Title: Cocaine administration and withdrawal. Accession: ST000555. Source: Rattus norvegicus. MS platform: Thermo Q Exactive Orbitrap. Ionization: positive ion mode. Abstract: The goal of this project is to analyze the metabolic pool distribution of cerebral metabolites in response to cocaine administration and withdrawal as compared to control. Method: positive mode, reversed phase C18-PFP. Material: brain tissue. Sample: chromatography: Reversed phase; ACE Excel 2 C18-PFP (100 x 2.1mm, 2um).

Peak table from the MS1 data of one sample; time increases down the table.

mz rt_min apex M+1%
646.6 0.62 1.1e5 32
546.7 0.62 1.1e5 -
310.9 0.62 7.4e4 -
782.5 0.62 6.7e4 57
394.8 0.62 6.7e4 -
526.7 0.62 6.6e4 45
594.8 0.62 6.5e4 -
571.8 0.62 5.6e4 44
682.7 0.62 5.6e4 -
750.7 0.62 5.4e4 -
596.8 0.62 5.2e4 57
530.7 0.62 4.8e4 -
519.9 0.62 4.6e4 -
535.8 0.62 4.2e4 -
80.2 0.62 3.8e4 -
582.4 0.62 3.6e4 -
732.6 0.62 3.6e4 -
976.9 0.62 3.5e4 -
900.3 0.62 3.4e4 -
734.6 0.62 3.3e4 -
999.5 0.62 3.1e4 -
563.9 0.62 3.0e4 -
953.0 0.62 2.9e4 -
864.6 0.62 2.8e4 -
899.4 0.62 2.8e4 -
328.9 0.62 2.6e4 -
510.6 0.63 1.2e5 39
410.7 0.63 1.2e5 -
630.7 0.63 9.6e4 41
85.1 0.63 9.3e4 -
714.6 0.63 8.3e4 -
662.6 0.63 8.0e4 -
159.1 0.63 7.8e4 -
109.1 0.63 6.7e4 -
603.7 0.63 6.1e4 -
814.3 0.63 5.7e4 46
462.8 0.63 5.6e4 -
580.7 0.63 5.2e4 -
678.7 0.63 5.1e4 -
276.9 0.63 4.7e4 -
480.8 0.63 4.6e4 -
564.7 0.63 4.4e4 -
496.8 0.63 4.3e4 -
374.9 0.63 4.1e4 -
583.6 0.63 4.0e4 -
610.7 0.63 3.8e4 -
344.9 0.63 3.6e4 -
703.7 0.63 3.5e4 -
412.8 0.63 3.2e4 -
916.4 0.63 3.1e4 -
874.5 0.63 3.0e4 -
989.2 0.63 2.9e4 -
232.1 0.63 8.3e4 -
614.7 0.63 7.0e4 62
451.9 0.63 6.5e4 -
300.0 0.63 6.4e4 -
368.0 0.63 6.3e4 -
595.9 0.63 6.1e4 -
528.8 0.63 6.0e4 -
619.7 0.63 5.8e4 -
925.6 0.63 5.4e4 -
623.8 0.63 5.4e4 -
766.6 0.63 5.4e4 78
798.2 0.63 5.1e4 -
284.1 0.63 4.8e4 -
671.7 0.63 4.6e4 -
655.7 0.63 4.4e4 62
682.2 0.63 4.2e4 -
383.9 0.63 4.2e4 -
680.7 0.63 4.2e4 -
467.8 0.63 4.1e4 -
561.9 0.63 4.1e4 -
639.0 0.63 3.9e4 -
227.2 0.63 3.9e4 -
568.1 0.63 3.8e4 -
544.8 0.63 3.8e4 -
752.8 0.63 3.8e4 69
945.6 0.63 3.6e4 -
637.8 0.63 3.4e4 -
675.2 0.63 2.9e4 -
722.9 0.63 2.8e4 -
591.7 0.63 2.7e4 -
296.9 0.64 1.2e5 -
280.8 0.64 1.0e5 -
905.0 0.64 9.5e4 -
871.7 0.64 7.9e4 -
948.3 0.64 7.8e4 -
810.8 0.64 7.5e4 -
973.1 0.64 7.2e4 68
588.7 0.64 7.2e4 55
807.9 0.64 7.2e4 68
837.3 0.64 7.1e4 -
692.7 0.64 6.8e4 -
883.4 0.64 6.6e4 -
616.6 0.64 6.6e4 28
927.0 0.64 6.5e4 -
746.0 0.64 6.5e4 -
777.8 0.64 6.2e4 -
799.6 0.64 6.2e4 64
867.5 0.64 6.2e4 69
826.8 0.64 6.1e4 76
534.8 0.64 5.9e4 -
649.7 0.64 5.9e4 -
851.6 0.64 5.5e4 -
484.0 0.64 5.5e4 -
758.4 0.64 5.5e4 -
737.8 0.64 5.5e4 -
939.6 0.64 5.5e4 43
776.8 0.64 5.4e4 -
200.2 0.64 5.4e4 -
918.0 0.64 5.4e4 81
798.7 0.64 5.4e4 -
775.7 0.64 5.3e4 -
721.2 0.64 5.3e4 -
556.8 0.64 5.3e4 -
671.2 0.64 5.3e4 -
998.2 0.64 5.2e4 -
789.0 0.64 5.2e4 -
557.9 0.64 5.1e4 -
934.4 0.64 5.1e4 79
850.5 0.64 5.1e4 -
584.6 0.64 5.1e4 59
748.5 0.64 5.0e4 62
547.7 0.64 5.0e4 -
877.6 0.64 5.0e4 -
909.2 0.64 4.9e4 86
979.6 0.64 4.9e4 47
790.9 0.64 4.9e4 -
923.2 0.64 4.9e4 -
542.2 0.64 4.8e4 -
765.6 0.64 4.8e4 -
196.2 0.64 4.8e4 -
658.4 0.64 4.7e4 -
769.8 0.64 4.7e4 -
553.9 0.64 4.7e4 -
963.0 0.64 4.7e4 -
728.0 0.64 4.6e4 -
650.6 0.64 4.5e4 -
863.4 0.64 4.5e4 -
555.1 0.64 4.5e4 -
621.6 0.64 4.5e4 -
706.9 0.64 4.4e4 -
857.5 0.64 4.4e4 -
567.7 0.64 4.4e4 -
949.7 0.64 4.4e4 -
891.2 0.64 4.4e4 -
795.3 0.64 4.3e4 -
723.9 0.64 4.3e4 -
558.9 0.64 4.2e4 -
593.7 0.64 4.2e4 -
701.7 0.64 4.2e4 -
717.5 0.64 4.2e4 -
733.7 0.64 4.1e4 -
504.0 0.64 4.0e4 -
773.7 0.64 4.0e4 -
654.8 0.64 4.0e4 -
774.7 0.64 4.0e4 -
741.9 0.64 3.9e4 -
856.0 0.64 3.9e4 -
906.6 0.64 3.9e4 -
894.1 0.64 3.8e4 -
519.2 0.64 3.8e4 -
579.8 0.64 3.8e4 -
862.1 0.64 3.8e4 -
525.7 0.64 3.8e4 -
541.1 0.64 3.7e4 -
757.6 0.64 3.6e4 -
848.3 0.64 3.6e4 -
952.5 0.64 3.6e4 -
516.9 0.64 3.6e4 -
602.2 0.64 3.6e4 -
531.9 0.64 3.6e4 -
464.8 0.64 3.6e4 -
707.8 0.64 3.5e4 -
844.9 0.64 3.5e4 -
560.7 0.64 3.4e4 -
652.8 0.64 3.4e4 -
690.9 0.64 3.3e4 -
697.3 0.64 3.3e4 -
677.0 0.64 3.2e4 -
688.7 0.64 3.1e4 -
932.6 0.64 2.8e4 -
660.4 0.64 2.7e4 -
500.2 0.64 2.7e4 -
636.9 0.64 2.6e4 -
380.8 0.64 2.6e4 -
636.1 0.64 2.6e4 -
123.7 0.64 1.2e5 -
318.1 0.64 1.2e5 -
246.3 0.64 1.2e5 -
315.9 0.64 8.2e4 -
730.1 0.64 7.6e4 -
976.1 0.64 7.5e4 -
987.0 0.64 7.0e4 -
677.9 0.64 6.8e4 -
979.0 0.64 6.5e4 -
828.9 0.64 6.5e4 58
957.3 0.64 6.4e4 -
964.1 0.64 6.2e4 85
882.4 0.64 6.2e4 -
